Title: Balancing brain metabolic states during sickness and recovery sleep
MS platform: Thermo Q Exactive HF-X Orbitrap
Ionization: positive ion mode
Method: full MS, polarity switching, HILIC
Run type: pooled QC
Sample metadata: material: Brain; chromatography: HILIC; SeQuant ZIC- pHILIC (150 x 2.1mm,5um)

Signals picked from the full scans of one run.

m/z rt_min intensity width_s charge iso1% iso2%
171.113 12.42 2.5e6 19 - - -
194.084 12.44 3.8e6 10 - - -
95.996 12.44 2.8e5 4 - - -
401.878 12.46 5.6e5 17 - - -
352.947 12.46 5.1e5 44 - - -
212.101 12.46 4.2e5 44 - - -
536.816 12.46 2.7e5 18 - - -
712.779 12.46 2.6e5 12 - - -
158.961 12.51 4.2e6 116 - - -
122.081 12.53 2.6e6 9 - - -
95.996 12.53 3.2e5 6 - - -
104.070 12.55 5.5e6 33 - - -
191.139 12.55 7.4e5 10 - - -
352.922 12.55 4.9e5 27 - - -
193.992 12.55 4.1e5 13 - - -
132.102 12.57 2.5e6 35 - - -
176.967 12.57 1.2e6 45 - - -
193.975 12.57 3.0e5 16 - - -
352.917 12.59 3.5e5 16 - - -
352.878 12.59 3.0e5 17 - - -
352.947 12.61 4.8e5 26 - - -
176.975 12.64 1.0e6 59 - - -
194.084 12.66 3.8e6 10 - - -
130.050 12.68 2.9e6 10 - - -
536.884 12.68 6.0e5 252 - - -
116.070 12.68 5.2e5 20 - - -
95.997 12.68 3.0e5 13 - - -
322.076 12.70 3.8e6 9 1 11 -
304.066 12.70 4.4e5 8 - - -
133.097 12.72 6.1e5 11 - - -
193.993 12.72 4.0e5 15 - - -
213.095 12.72 4.0e5 224 - - -
352.922 12.74 4.7e5 16 - - -
193.993 12.74 4.2e5 19 - - -
212.089 12.74 4.1e5 15 - - -
144.102 12.79 1.2e6 4 - - -
122.081 12.83 3.0e6 24 - - -
171.113 12.83 2.6e6 17 - - -
132.102 12.83 2.4e6 4 - - -
104.070 12.85 6.1e6 10 - - -
124.097 12.85 2.0e6 49 - - -
176.952 12.85 1.0e6 22 - - -
72.081 12.85 6.5e5 24 - - -
123.594 12.85 6.2e5 11 - - -
193.976 12.85 3.8e5 30 - - -
124.087 12.87 1.8e6 6 - - -
114.066 12.89 4.6e6 19 - - -
144.102 12.89 2.1e6 9 1 7 -
212.089 12.89 4.5e5 18 - - -
84.081 12.89 3.0e5 11 - - -
212.070 12.91 3.7e5 31 - - -
130.050 12.93 2.7e6 19 - - -
352.922 12.93 5.0e5 29 - - -
352.881 12.93 3.5e5 30 - - -
95.997 12.93 2.9e5 22 - - -
513.056 12.93 2.7e5 11 - - -
255.097 12.94 3.2e5 18 - - -
176.967 12.98 8.1e5 10 - - -
137.071 13.04 4.7e6 12 1 7 -
132.102 13.04 2.4e6 26 - - -
124.087 13.04 2.0e6 11 - - -
212.089 13.04 4.8e5 20 - - -
171.113 13.06 2.9e6 19 - - -
336.914 13.08 4.2e5 8 - - -
240.142 13.08 3.3e5 288 - - -
130.050 13.09 2.6e6 9 - - -
98.984 13.09 1.4e6 4 - - -
176.989 13.09 9.5e5 11 - - -
193.993 13.09 4.1e5 7 - - -
352.988 13.09 3.3e5 18 - - -
129.066 13.11 5.8e5 4 - - -
212.101 13.11 3.7e5 29 - - -
194.004 13.11 3.6e5 10 - - -
194.084 13.15 4.4e6 9 - - -
137.060 13.15 5.9e5 44 - - -
154.086 13.15 4.7e5 44 - - -
232.165 13.24 3.0e5 13 - - -
104.070 13.26 6.1e6 17 - - -
176.952 13.26 8.9e5 12 - - -
212.070 13.26 3.6e5 17 - - -
352.881 13.26 3.2e5 16 - - -
135.101 13.28 2.6e6 11 - - -
193.976 13.28 3.4e5 16 - - -
124.087 13.30 2.1e6 26 - - -
904.769 13.30 6.7e5 127 - - -
212.089 13.30 4.5e5 33 - - -
193.992 13.30 4.3e5 8 - - -
128.107 13.32 2.1e6 65 - - -
176.966 13.32 1.1e6 20 - - -
352.947 13.34 4.1e5 42 - - -
114.066 13.36 4.0e6 12 - - -
198.953 13.36 3.3e6 101 - - -
136.062 13.36 2.3e6 24 - - -
176.990 13.37 9.4e5 9 - - -
352.923 13.37 3.9e5 22 - - -
195.123 13.37 3.7e5 347 - - -
352.988 13.37 3.3e5 16 - - -
194.084 13.39 4.1e6 13 - - -
122.081 13.39 3.1e6 13 - - -
171.113 13.39 2.8e6 11 - - -
